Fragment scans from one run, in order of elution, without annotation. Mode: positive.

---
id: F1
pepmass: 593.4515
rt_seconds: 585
peak_mz: [225.1082, 226.1124, 227.1225, 593.4520]
I: [100, 12, 8, 37]

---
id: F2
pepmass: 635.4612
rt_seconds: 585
peak_mz: [197.0831, 239.1013, 239.1263, 249.1354, 252.1217, 252.1527, 253.1396, 254.1351, 264.1193, 265.0826, 265.1028, 266.1342, 267.1176, 269.0864, 269.1365, 271.0776, 405.3101, 406.3053, 423.2944, 565.4315, 600.5441, 632.4656, 632.5031, 632.6062, 633.4427, 633.5536, 633.5954, 635.4605]
I: [1, 1, 1, 1, 1, 3, 29, 5, 1, 1, 1, 1, 3, 1, 2, 1, 5, 2, 1, 1, 1, 1, 1, 1, 4, 1, 1, 100]

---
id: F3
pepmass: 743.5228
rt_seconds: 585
peak_mz: [349.1072, 349.1970, 350.1994, 361.2324, 362.2325, 369.3389, 379.1732, 415.2797, 607.4442, 609.4592, 609.4860, 740.5253, 740.6145, 741.5386, 741.5961, 743.5210]
I: [5, 85, 14, 40, 5, 3, 3, 3, 3, 3, 3, 3, 4, 11, 9, 100]

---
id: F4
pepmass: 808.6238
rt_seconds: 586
peak_mz: [158.9686, 159.1182, 161.1290, 177.1425, 243.2112, 260.2319, 278.2462, 349.1718, 349.2042, 361.2242, 367.3334, 369.3503, 370.3418, 421.2114, 437.2162, 437.2431, 437.3023, 438.2930, 439.2132, 607.4620, 739.5455, 741.5098, 742.5336, 743.4375, 743.5504, 744.5225, 745.5901, 773.5914, 773.6275, 775.6107, 775.6692, 804.5756, 805.4606, 805.5914, 806.5903, 808.6280]
I: [1, 2, 2, 1, 2, 1, 1, 1, 1, 1, 2, 2, 1, 1, 1, 1, 2, 1, 1, 1, 1, 2, 1, 1, 3, 1, 1, 1, 1, 2, 1, 3, 2, 10, 9, 100]

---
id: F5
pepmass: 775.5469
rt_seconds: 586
peak_mz: [225.1099, 239.1251, 240.1248, 241.1331, 349.1990, 350.1999, 361.2306, 362.2178, 367.3380, 369.3507, 371.2497, 389.2262, 389.2664, 391.2450, 392.2455, 393.2442, 394.2285, 405.1900, 407.2041, 409.2042, 410.2911, 423.3273, 636.4635, 642.5360, 643.5505, 675.5207, 741.5184, 743.5795, 744.5948, 758.5696, 771.5996, 772.5914, 772.6782, 773.5623, 775.5574]
I: [8, 100, 18, 13, 22, 4, 5, 3, 9, 9, 3, 6, 9, 28, 6, 4, 3, 4, 5, 5, 3, 3, 5, 12, 7, 4, 3, 4, 6, 5, 6, 17, 3, 32, 47]

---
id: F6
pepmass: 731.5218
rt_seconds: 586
peak_mz: [348.2127, 349.1966, 350.1992, 729.5046, 729.6226, 731.5194]
I: [6, 100, 18, 9, 3, 38]

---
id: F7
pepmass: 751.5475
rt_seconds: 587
peak_mz: [147.1160, 149.1346, 161.1317, 215.1774, 348.2471, 349.1952, 350.1971, 351.1990, 365.1908, 366.2005, 367.2089, 367.3310, 369.3469, 370.3526, 379.1703, 380.2736, 381.1577, 381.1777, 383.2104, 383.2515, 383.3317, 384.2381, 566.4636, 566.4974, 567.5024, 612.5363, 613.5344, 716.5942, 717.5976, 747.5386, 747.6288, 748.5210, 748.5885, 748.6323, 749.5316, 751.5476]
I: [7, 4, 4, 4, 8, 31, 12, 4, 19, 3, 4, 4, 14, 6, 5, 5, 4, 3, 6, 17, 3, 4, 5, 6, 5, 5, 3, 10, 9, 8, 7, 14, 11, 19, 49, 100]

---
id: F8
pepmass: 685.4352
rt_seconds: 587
peak_mz: [683.5142, 685.4318]
I: [1, 100]

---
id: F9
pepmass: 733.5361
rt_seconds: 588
peak_mz: [348.2124, 349.1974, 350.2010, 730.5405, 730.6129, 731.5260, 731.6181, 733.5380]
I: [6, 100, 20, 5, 6, 24, 5, 27]

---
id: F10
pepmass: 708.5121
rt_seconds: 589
peak_mz: [161.1281, 184.0730, 185.0797, 186.0811, 277.1901, 323.1287, 323.1781, 324.1856, 336.2537, 341.1637, 367.3404, 369.3460, 383.3323, 439.2048, 440.2052, 495.2630, 496.2635, 497.2747, 551.3323, 552.3326, 607.3880, 608.3860, 609.3896, 637.4852, 642.5477, 643.5460, 663.4561, 664.4417, 665.4674, 705.4950, 705.5507, 705.5987, 706.5115, 706.5731, 706.6133, 708.5080]
I: [8, 49, 15, 8, 7, 7, 25, 7, 10, 8, 7, 8, 12, 20, 7, 91, 29, 10, 100, 29, 76, 25, 12, 8, 29, 8, 28, 18, 10, 15, 21, 15, 13, 9, 12, 26]

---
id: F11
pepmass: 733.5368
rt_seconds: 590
peak_mz: [316.1866, 317.1920, 335.1809, 348.2135, 349.1972, 350.2005, 351.2032, 362.2668, 369.3519, 688.4462, 689.4448, 729.5168, 730.5336, 731.3962, 731.5330, 733.5377]
I: [13, 4, 6, 19, 100, 18, 4, 4, 4, 4, 4, 3, 58, 4, 57, 41]

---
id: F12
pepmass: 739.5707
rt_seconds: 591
peak_mz: [98.0918, 164.9209, 239.1192, 337.2540, 339.1514, 343.2246, 349.1942, 350.1627, 350.1999, 352.2116, 353.1130, 357.1677, 357.2027, 359.1983, 359.2174, 361.2322, 369.1867, 369.2432, 369.3455, 370.2330, 373.1366, 375.2064, 383.3176, 607.3669, 607.4271, 607.4680, 671.5207, 685.4344, 708.4642, 735.5317, 735.6367, 736.5172, 736.6432, 737.5408, 737.6137, 739.5702]
I: [1, 2, 2, 1, 3, 2, 4, 1, 2, 1, 1, 5, 1, 2, 2, 24, 3, 3, 2, 5, 2, 3, 2, 1, 2, 4, 3, 2, 1, 2, 1, 5, 2, 6, 8, 100]

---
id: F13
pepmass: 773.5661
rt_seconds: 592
peak_mz: [121.0994, 209.1136, 239.1230, 264.2650, 319.1972, 343.2220, 349.1617, 349.1994, 361.2319, 367.3280, 369.3543, 375.2450, 379.2127, 383.3197, 389.1923, 389.2628, 390.2286, 391.2451, 392.2424, 393.2385, 403.1715, 407.1762, 407.2119, 407.3108, 408.2015, 637.4789, 702.5203, 703.5053, 717.5085, 770.5334, 770.5895, 770.6454, 771.5252, 771.5659, 771.7099, 773.5724]
I: [3, 3, 9, 5, 3, 3, 6, 9, 3, 4, 3, 4, 3, 2, 4, 24, 3, 52, 9, 5, 3, 3, 12, 4, 4, 4, 3, 3, 3, 6, 7, 4, 16, 23, 4, 100]

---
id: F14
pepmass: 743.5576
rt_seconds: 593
peak_mz: [239.1234, 335.1866, 343.2239, 349.1967, 350.2036, 361.2325, 362.2357, 363.2435, 363.3056, 369.3508, 375.2095, 405.3170, 607.4783, 608.4649, 609.4917, 739.5717, 740.5725, 741.5153, 741.5739, 743.5549]
I: [2, 1, 3, 12, 2, 38, 8, 1, 1, 1, 2, 1, 2, 1, 2, 8, 13, 7, 7, 100]

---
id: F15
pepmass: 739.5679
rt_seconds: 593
peak_mz: [95.0824, 102.0551, 164.9203, 223.1308, 338.1938, 349.1953, 350.2040, 351.1916, 353.1251, 353.1990, 354.1972, 359.2179, 361.2319, 367.3286, 369.1497, 369.1884, 369.3483, 370.1879, 370.2371, 371.1252, 372.1429, 373.1214, 373.1542, 375.2081, 383.3231, 384.3344, 477.1831, 607.4713, 705.5949, 735.4277, 735.5345, 736.5546, 737.4485, 737.5302, 737.6208, 739.5629]
I: [3, 3, 4, 3, 2, 13, 12, 8, 3, 4, 3, 5, 36, 3, 6, 12, 7, 3, 6, 5, 4, 2, 3, 9, 5, 3, 3, 8, 3, 3, 15, 21, 7, 26, 17, 100]

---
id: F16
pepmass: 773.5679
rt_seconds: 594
peak_mz: [135.1169, 239.1270, 250.2485, 264.2726, 341.2128, 349.1693, 349.2009, 362.2558, 367.3332, 369.3303, 379.2072, 389.1966, 389.2675, 390.2626, 391.2430, 392.2466, 405.2323, 405.2705, 407.1989, 409.2096, 635.4644, 636.4712, 637.4707, 638.4926, 702.5137, 703.5239, 717.4604, 717.5114, 734.5579, 769.5602, 770.4716, 770.5291, 770.5740, 771.3931, 771.5908, 773.5646]
I: [4, 12, 9, 4, 5, 9, 9, 3, 4, 4, 5, 7, 18, 10, 41, 13, 5, 6, 8, 4, 6, 4, 4, 6, 4, 6, 5, 7, 4, 5, 4, 7, 9, 4, 31, 100]

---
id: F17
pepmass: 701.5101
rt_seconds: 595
peak_mz: [184.0723, 317.1681, 319.1850, 320.1906, 335.2665, 383.3280, 699.5104, 699.6124, 701.5099]
I: [80, 9, 62, 10, 5, 7, 6, 5, 100]

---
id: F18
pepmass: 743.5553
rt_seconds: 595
peak_mz: [135.1146, 149.1304, 239.1242, 343.2272, 349.1951, 350.1948, 361.2346, 362.2386, 363.1802, 365.1793, 367.3185, 373.1605, 373.1960, 375.2145, 376.2222, 379.1821, 607.4669, 608.4788, 609.4783, 739.4824, 739.5828, 740.5694, 741.4348, 741.5073, 741.5558, 741.6273, 743.5517]
I: [2, 2, 7, 2, 29, 4, 54, 11, 4, 2, 2, 2, 2, 5, 2, 2, 10, 4, 4, 2, 5, 10, 2, 9, 8, 4, 100]

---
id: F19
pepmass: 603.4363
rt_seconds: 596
peak_mz: [225.1141, 237.1083, 238.1096, 239.1235, 603.4323]
I: [3, 35, 3, 100, 11]

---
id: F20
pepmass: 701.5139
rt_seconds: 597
peak_mz: [184.0720, 185.0766, 317.1700, 319.1872, 333.1676, 335.1420, 335.2641, 383.3195, 699.5011, 699.5781, 701.5137]
I: [100, 5, 16, 26, 3, 3, 5, 4, 6, 3, 31]

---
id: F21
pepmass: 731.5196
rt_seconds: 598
peak_mz: [349.1967, 350.1996, 363.1771, 687.4466, 729.5027, 731.5201]
I: [45, 8, 1, 2, 2, 100]

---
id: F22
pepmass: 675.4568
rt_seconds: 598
peak_mz: [184.0768, 239.0639, 239.1245, 240.1257, 241.1398, 307.1545, 307.2381, 308.2251, 310.1571, 607.4691, 608.4683, 609.4839, 610.4854, 672.5688, 673.5131, 673.5654]
I: [4, 3, 100, 11, 36, 3, 9, 3, 6, 89, 38, 60, 15, 5, 7, 4]

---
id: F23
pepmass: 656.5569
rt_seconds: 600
peak_mz: [109.0957, 218.0757, 223.0967, 237.1511, 255.1461, 269.1385, 269.1700, 270.1777, 279.1194, 285.1319, 288.0862, 288.1206, 289.1262, 290.2101, 291.0702, 291.1174, 293.1810, 372.2495, 373.2280, 377.2231, 383.3355, 415.2871, 588.4503, 588.5319, 589.5140, 590.5457, 591.4565, 625.5416, 626.6171, 627.5688, 653.3213, 653.5120, 654.4739, 654.5316, 654.6389, 656.5577]
I: [2, 2, 4, 2, 2, 2, 3, 2, 2, 6, 3, 3, 2, 2, 2, 6, 2, 2, 3, 2, 3, 2, 2, 20, 7, 2, 2, 2, 2, 3, 3, 8, 9, 10, 2, 100]

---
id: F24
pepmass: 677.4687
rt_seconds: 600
peak_mz: [184.0726, 225.1489, 239.1242, 240.1271, 241.1411, 242.1434, 295.1878, 296.1846, 306.1381, 307.1068, 307.1570, 307.2392, 309.1389, 310.1688, 311.1456, 313.1492, 369.3530, 383.3296, 495.2664, 607.3061, 607.4668, 608.4697, 609.3201, 609.4877, 610.3523, 610.3961, 610.4854, 611.4586, 611.4951, 674.5073, 674.5811, 674.6475, 675.5037, 675.5831]
I: [6, 5, 89, 11, 76, 9, 5, 3, 3, 5, 6, 8, 3, 9, 8, 3, 5, 7, 3, 3, 78, 36, 6, 100, 4, 4, 37, 9, 8, 3, 4, 4, 13, 17]

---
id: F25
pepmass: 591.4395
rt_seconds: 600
peak_mz: [223.0939, 224.0892, 225.1057, 227.0914, 227.1243, 236.2284, 254.2507, 262.2553, 370.3466, 588.4502, 588.5294, 589.4489, 589.5365, 591.4395]
I: [100, 6, 5, 5, 8, 10, 3, 4, 3, 3, 17, 4, 15, 19]

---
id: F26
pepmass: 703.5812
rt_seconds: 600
peak_mz: [184.0728, 185.0777, 317.1692, 318.1772, 319.1814, 320.1915, 333.1626, 335.1456, 335.2658, 336.1753, 336.2622, 369.3548, 383.3287, 700.5189, 700.5944, 701.4185, 701.5202]
I: [100, 7, 14, 4, 18, 8, 6, 4, 9, 5, 6, 4, 8, 5, 3, 5, 23]

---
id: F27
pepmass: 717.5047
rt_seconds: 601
peak_mz: [161.1333, 319.1805, 333.1561, 335.1862, 347.1475, 348.1506, 348.1803, 349.1604, 349.2825, 350.1636, 350.2644, 351.1718, 351.2580, 352.1731, 369.3517, 383.3334, 653.5071, 714.5441, 715.3778, 715.4905, 715.6193, 717.5050]
I: [4, 5, 5, 9, 19, 7, 4, 100, 6, 19, 3, 16, 5, 3, 6, 4, 4, 4, 3, 18, 9, 94]

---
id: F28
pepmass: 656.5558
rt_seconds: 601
peak_mz: [95.0841, 102.0566, 122.0237, 147.1195, 148.9623, 165.1602, 193.0919, 237.1461, 254.1622, 269.1460, 269.1727, 285.1204, 288.0857, 288.1293, 289.1389, 291.1168, 292.1144, 293.1913, 325.2735, 369.3492, 371.2584, 588.4757, 588.5245, 589.5493, 599.5825, 626.5536, 626.5995, 627.5486, 627.6014, 640.6514, 641.4640, 653.3369, 653.5229, 654.5125, 654.6133, 656.5558]
I: [5, 2, 2, 5, 2, 2, 2, 6, 2, 7, 14, 3, 2, 4, 3, 10, 4, 3, 2, 4, 2, 4, 22, 5, 2, 4, 5, 2, 3, 3, 2, 3, 10, 14, 4, 100]

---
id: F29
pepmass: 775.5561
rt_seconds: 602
peak_mz: [147.1117, 233.1139, 237.1107, 341.2108, 349.1650, 349.1944, 351.1734, 359.2133, 367.3277, 369.3503, 375.2184, 388.2461, 389.2666, 390.2286, 390.2688, 391.2445, 392.2446, 405.1876, 405.2231, 405.2827, 407.1892, 577.4159, 578.4166, 640.5286, 641.5705, 717.5189, 718.5085, 745.6240, 757.5131, 757.5461, 758.5242, 771.5817, 772.4906, 772.5853, 773.5790, 775.5656]
I: [5, 9, 7, 5, 16, 9, 5, 7, 5, 8, 6, 6, 54, 8, 21, 66, 14, 6, 12, 6, 10, 11, 7, 6, 6, 18, 9, 6, 7, 10, 5, 16, 6, 23, 77, 100]

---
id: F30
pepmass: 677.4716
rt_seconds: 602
peak_mz: [147.1149, 149.1322, 184.0663, 225.1402, 239.1242, 240.1288, 241.1042, 241.1397, 242.1435, 278.1830, 296.1919, 307.1631, 307.1965, 307.2390, 308.2079, 309.1679, 309.2504, 310.1696, 311.1485, 367.3355, 369.3430, 370.3458, 383.3181, 495.2467, 607.4679, 608.4686, 609.3506, 609.4834, 610.4937, 611.4889, 674.5331, 674.5815, 674.6226, 675.4897, 675.5807, 677.4792]
I: [7, 5, 8, 6, 91, 7, 17, 78, 17, 6, 13, 13, 8, 32, 8, 22, 6, 8, 18, 7, 7, 6, 11, 7, 92, 42, 6, 100, 35, 6, 9, 5, 6, 14, 32, 23]

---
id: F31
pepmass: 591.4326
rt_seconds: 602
peak_mz: [134.1030, 145.1015, 183.0640, 221.0824, 221.1191, 223.0258, 223.0934, 224.0425, 224.0967, 224.1254, 225.1045, 227.0900, 236.2326, 237.1141, 238.1354, 262.2538, 280.2579, 588.5401, 589.4915, 589.5348]
I: [4, 5, 4, 8, 4, 3, 100, 3, 7, 17, 16, 5, 13, 8, 10, 6, 5, 19, 11, 14]

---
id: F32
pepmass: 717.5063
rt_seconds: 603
peak_mz: [109.1009, 147.1177, 159.1178, 161.1332, 162.1346, 184.0747, 196.0721, 319.1893, 331.1699, 333.1601, 334.1948, 335.1823, 347.1464, 348.1473, 349.0826, 349.1581, 349.2852, 350.1664, 350.2683, 351.1750, 351.2628, 352.1769, 352.2685, 367.3335, 369.3357, 649.4833, 651.4534, 651.5023, 651.5573, 652.4993, 714.4986, 714.5850, 714.6400, 715.4948, 715.5876, 717.5025]
I: [5, 4, 5, 6, 5, 4, 4, 8, 4, 6, 4, 20, 22, 6, 6, 100, 13, 14, 4, 15, 10, 5, 4, 4, 4, 3, 7, 10, 3, 8, 5, 4, 5, 21, 11, 83]

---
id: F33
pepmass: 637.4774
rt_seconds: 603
peak_mz: [147.1135, 149.1303, 159.1135, 201.1647, 215.1824, 235.0928, 237.1010, 249.1599, 251.1642, 252.1648, 253.1051, 253.1371, 254.1390, 255.1428, 260.2305, 265.1066, 266.1118, 266.1437, 267.0536, 267.1183, 268.1488, 268.2258, 269.0656, 269.1360, 270.1344, 274.1115, 369.2616, 369.3502, 383.3059, 634.4203, 634.4779, 634.6152, 635.3530, 635.4651, 637.4858]
I: [3, 3, 5, 3, 4, 8, 3, 3, 4, 5, 4, 11, 4, 3, 3, 8, 9, 5, 5, 100, 65, 3, 5, 50, 9, 4, 5, 5, 3, 6, 5, 4, 10, 42, 40]

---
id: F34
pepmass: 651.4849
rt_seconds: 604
peak_mz: [135.1164, 175.1497, 205.1114, 237.1403, 238.1502, 243.2069, 251.1240, 254.1532, 266.1543, 266.1756, 267.1229, 267.1478, 269.1689, 270.1141, 270.1786, 281.0790, 281.1032, 281.1327, 282.1212, 283.1141, 283.1476, 284.1263, 284.1543, 285.1225, 286.1964, 365.2015, 405.3041, 648.4296, 648.4610, 648.5101, 648.6032, 649.2936, 649.3396, 649.3989, 649.4759, 651.4919]
I: [1, 1, 1, 5, 2, 1, 2, 1, 2, 2, 3, 3, 22, 1, 4, 3, 4, 2, 1, 3, 5, 1, 2, 2, 2, 3, 6, 2, 3, 2, 1, 1, 1, 4, 12, 100]

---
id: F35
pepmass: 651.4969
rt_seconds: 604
peak_mz: [147.1212, 215.1784, 237.1078, 237.1455, 238.1499, 247.2191, 253.1404, 264.1672, 264.2534, 265.1660, 266.1713, 267.1541, 269.1719, 270.1733, 271.1476, 280.1428, 281.1327, 282.1195, 283.1264, 283.1479, 284.1359, 285.1208, 285.1388, 365.1689, 365.1949, 367.3621, 369.3656, 383.3241, 405.3142, 406.3168, 648.4996, 648.5637, 648.6185, 649.3271, 649.4832, 651.4935]
I: [1, 1, 2, 6, 1, 1, 2, 1, 1, 1, 3, 2, 20, 3, 1, 1, 5, 1, 4, 7, 1, 1, 2, 1, 1, 1, 1, 1, 5, 4, 3, 1, 1, 1, 6, 100]

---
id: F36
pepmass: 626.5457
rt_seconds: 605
peak_mz: [123.1291, 145.0983, 161.1237, 175.1500, 191.0738, 209.0526, 209.1103, 227.1149, 236.2406, 247.0910, 254.1334, 255.1217, 256.1230, 257.0710, 257.1307, 258.2335, 260.0865, 261.0889, 262.2626, 263.1307, 264.1994, 311.3037, 340.3528, 343.2163, 559.5488, 623.0433, 623.2320, 623.3731, 623.4146, 623.4604, 623.5209, 623.6234, 624.0329, 624.4993, 624.6362, 626.5476]
I: [2, 2, 3, 3, 2, 2, 3, 2, 3, 5, 7, 31, 5, 2, 3, 2, 12, 5, 5, 2, 2, 4, 6, 7, 2, 6, 3, 3, 6, 12, 16, 2, 3, 13, 7, 100]

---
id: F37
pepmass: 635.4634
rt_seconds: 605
peak_mz: [95.0506, 147.1172, 161.1339, 193.1627, 223.0912, 226.9366, 235.0812, 239.1250, 244.2262, 253.1074, 265.0640, 265.1079, 265.1447, 266.1346, 266.9696, 267.1196, 268.1267, 268.1467, 269.1296, 269.2650, 270.1027, 283.1477, 336.2447, 369.3521, 370.3502, 383.3213, 632.4766, 632.5604, 633.4580, 633.5090, 633.5518, 635.4592]
I: [3, 5, 4, 3, 3, 4, 6, 5, 3, 12, 4, 17, 4, 9, 5, 100, 17, 19, 15, 3, 3, 4, 4, 7, 4, 5, 4, 7, 9, 9, 11, 29]

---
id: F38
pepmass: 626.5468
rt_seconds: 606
peak_mz: [100.1089, 120.0478, 136.0500, 142.9374, 147.1190, 208.1344, 222.8838, 236.2265, 240.1320, 247.0910, 249.1079, 254.1384, 255.0770, 255.1152, 257.1945, 258.2151, 260.0063, 260.0349, 260.0864, 260.2469, 261.1106, 311.2899, 340.3559, 343.2258, 353.3296, 370.3471, 541.0247, 623.0462, 623.4769, 623.5145, 623.6300, 624.4782, 624.5175, 624.5561, 624.6448, 626.5505]
I: [3, 3, 3, 5, 3, 4, 3, 4, 4, 10, 4, 4, 6, 10, 3, 5, 5, 4, 28, 3, 5, 4, 5, 8, 4, 4, 3, 14, 14, 18, 5, 16, 12, 8, 7, 100]

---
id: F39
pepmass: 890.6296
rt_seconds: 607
peak_mz: [203.1933, 369.3099, 753.5314, 753.5809, 822.5103, 822.6419, 823.4905, 823.6472, 824.6062, 824.6514, 844.6341, 887.6141, 888.5879, 888.6630]
I: [4, 3, 3, 6, 9, 100, 5, 54, 11, 15, 4, 4, 5, 4]

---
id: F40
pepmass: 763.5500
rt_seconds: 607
peak_mz: [107.0848, 161.1325, 175.1442, 249.1424, 323.1782, 349.1976, 350.1987, 367.3375, 369.3459, 370.3578, 375.2400, 377.2286, 378.1848, 378.2227, 379.2087, 380.2233, 383.3190, 391.2080, 393.1904, 393.3143, 395.2158, 397.2051, 626.5418, 699.5186, 729.5809, 729.6325, 730.6422, 731.5971, 732.5523, 759.5474, 759.6012, 760.5753, 761.5321, 761.5665, 761.6492, 763.5576]
I: [11, 12, 15, 12, 12, 19, 10, 10, 23, 18, 10, 20, 14, 30, 59, 11, 12, 13, 34, 11, 11, 9, 21, 11, 10, 13, 13, 9, 10, 17, 16, 34, 62, 70, 70, 100]

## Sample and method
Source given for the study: animalia
Acquired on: maXis
Preparation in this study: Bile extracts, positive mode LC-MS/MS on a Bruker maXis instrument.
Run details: material: intestine; method: positive mode LC-MS/MS, maXis
Dataset: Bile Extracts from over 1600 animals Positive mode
